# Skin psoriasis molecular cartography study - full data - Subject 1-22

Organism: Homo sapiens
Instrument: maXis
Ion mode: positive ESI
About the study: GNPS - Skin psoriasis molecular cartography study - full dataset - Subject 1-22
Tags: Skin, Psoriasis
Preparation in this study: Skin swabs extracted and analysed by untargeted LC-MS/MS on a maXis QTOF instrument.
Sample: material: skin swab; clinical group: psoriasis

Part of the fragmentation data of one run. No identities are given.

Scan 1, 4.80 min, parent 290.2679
290.265;1.00
288.253;0.13
273.182;0.10
268.803;0.06
249.019;0.06
245.043;0.09
243.245;0.05
242.243;0.09
232.165;0.06
212.992;0.06
181.085;0.07
171.128;0.06

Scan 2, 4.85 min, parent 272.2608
272.258;1.00
255.252;0.06
254.246;0.98
250.946;0.09
249.066;0.07
240.025;0.14
236.882;0.06
232.882;0.04
231.143;0.08
203.928;0.10
175.976;0.07
98.986;0.10
84.083;0.13

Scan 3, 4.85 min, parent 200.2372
200.239;1.00
140.953;0.12

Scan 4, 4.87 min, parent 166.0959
166.099;1.00
151.008;0.11
124.085;0.18
124.035;0.18

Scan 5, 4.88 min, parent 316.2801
299.291;0.15
297.126;0.19
281.257;0.38
280.262;1.00
278.242;0.10
269.151;0.13
254.936;0.10
250.252;0.11
197.192;0.16
194.103;0.18
178.154;0.13
113.083;0.24
95.047;0.19
91.051;0.05

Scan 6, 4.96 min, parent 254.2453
254.243;1.00
236.229;0.20
224.232;0.22
219.022;0.16
209.072;0.11
175.022;0.08
145.097;0.15
129.152;0.13
95.081;0.16

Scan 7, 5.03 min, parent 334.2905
334.292;1.00
332.197;0.17
316.284;0.20
316.211;0.22
299.201;0.05
280.275;0.15
272.114;0.16
269.192;0.08
227.086;0.16
185.040;0.19
167.110;0.18

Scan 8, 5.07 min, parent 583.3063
583.314;1.00
481.113;0.15
460.899;0.15
409.250;0.16
409.163;0.14
403.173;0.15
259.169;0.13
249.169;0.14
239.162;0.14
233.072;0.14
227.122;0.24
213.130;0.22
211.090;0.14
179.111;0.20

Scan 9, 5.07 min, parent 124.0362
124.038;1.00
84.043;0.33

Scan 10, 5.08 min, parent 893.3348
770.276;0.15
591.226;0.15
579.009;0.14
413.084;0.14
355.117;0.62
327.155;0.31
315.118;0.14
299.144;0.12
233.060;0.12
195.062;0.14
189.089;0.14
178.071;0.13
177.058;1.00
137.059;0.25

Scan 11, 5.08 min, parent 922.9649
790.983;0.20
789.992;1.00
678.977;0.27
677.973;0.70
675.994;0.23
565.966;0.42
545.955;0.19
543.955;0.20
433.955;0.14
391.930;0.12
321.930;0.45
250.906;0.20
247.929;0.20
229.922;0.12

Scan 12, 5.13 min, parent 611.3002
423.214;0.80
423.095;0.76
388.220;1.00
384.939;0.75
346.264;0.78
334.877;0.72
328.992;0.67
227.131;0.62
217.071;0.82
213.076;0.71
206.981;0.59
172.076;0.90
123.041;0.89
95.083;0.79

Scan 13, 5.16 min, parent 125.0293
125.029;0.90
102.973;0.93
84.958;1.00

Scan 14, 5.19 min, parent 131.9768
86.097;1.00

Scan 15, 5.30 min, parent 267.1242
267.126;0.57
208.096;0.21
137.056;0.19
127.152;0.20
119.050;1.00
95.046;0.20

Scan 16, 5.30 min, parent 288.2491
274.297;0.29
271.160;0.44
270.240;0.92
268.276;0.51
241.229;0.88
227.199;0.60
219.151;0.47
190.111;0.21
165.162;0.90
145.087;0.53
133.103;0.81
106.088;0.87
95.089;1.00

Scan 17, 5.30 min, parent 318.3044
318.301;1.00
301.297;0.05
300.291;0.14
299.184;0.06
282.299;0.06
282.266;0.06
281.237;0.03
265.179;0.03
245.027;0.03
222.795;0.03
214.127;0.04
137.065;0.05
135.118;0.06
95.085;0.05

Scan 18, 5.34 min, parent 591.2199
573.283;0.30
359.176;0.26
295.130;0.43
269.032;0.25
247.064;0.54
219.064;0.32
205.052;1.00
203.103;0.27
193.127;0.30
189.091;0.44
175.072;0.60
137.059;0.58
128.113;0.39
114.066;0.29

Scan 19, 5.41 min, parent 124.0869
124.087;1.00
97.076;0.19

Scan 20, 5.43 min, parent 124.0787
124.085;1.00
124.033;0.17
123.118;0.05
123.089;0.12

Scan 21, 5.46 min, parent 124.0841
111.596;1.00

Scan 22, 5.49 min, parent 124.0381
124.082;1.00
124.036;0.33
124.012;0.22

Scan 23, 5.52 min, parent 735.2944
651.359;0.15
520.330;0.15
438.182;0.14
433.222;0.14
380.156;0.40
379.152;1.00
311.112;0.14
300.294;0.14
296.033;0.15
251.066;0.16
249.127;0.13
233.169;0.17
179.008;0.15
159.113;0.21

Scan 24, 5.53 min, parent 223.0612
207.028;0.24
200.967;1.00
180.985;0.51

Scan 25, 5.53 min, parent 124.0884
124.085;1.00
124.038;0.25
123.103;0.20
123.080;0.32

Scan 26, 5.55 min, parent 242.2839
242.282;1.00
236.053;0.13
214.133;0.12
133.097;0.04
109.100;0.16

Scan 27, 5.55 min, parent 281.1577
281.159;1.00
279.195;0.38
279.101;0.45
265.251;0.30
256.992;0.31
244.033;0.15
234.064;0.53
224.104;0.44
219.173;0.54
113.092;0.50

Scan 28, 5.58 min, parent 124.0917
124.087;1.00
124.038;0.20
123.053;0.04

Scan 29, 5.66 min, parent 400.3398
400.337;1.00
398.271;0.10
398.103;0.09
383.120;0.10
367.217;0.14
355.147;0.14
341.112;0.12
299.156;0.12
296.289;0.33
282.248;0.12
281.249;0.44
213.119;0.12
189.098;0.10
141.097;0.13

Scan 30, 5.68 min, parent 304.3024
304.298;1.00
302.282;0.09
285.290;0.04
284.290;0.09
267.169;0.06
234.080;0.04
212.231;0.25
101.062;0.10
91.055;0.18
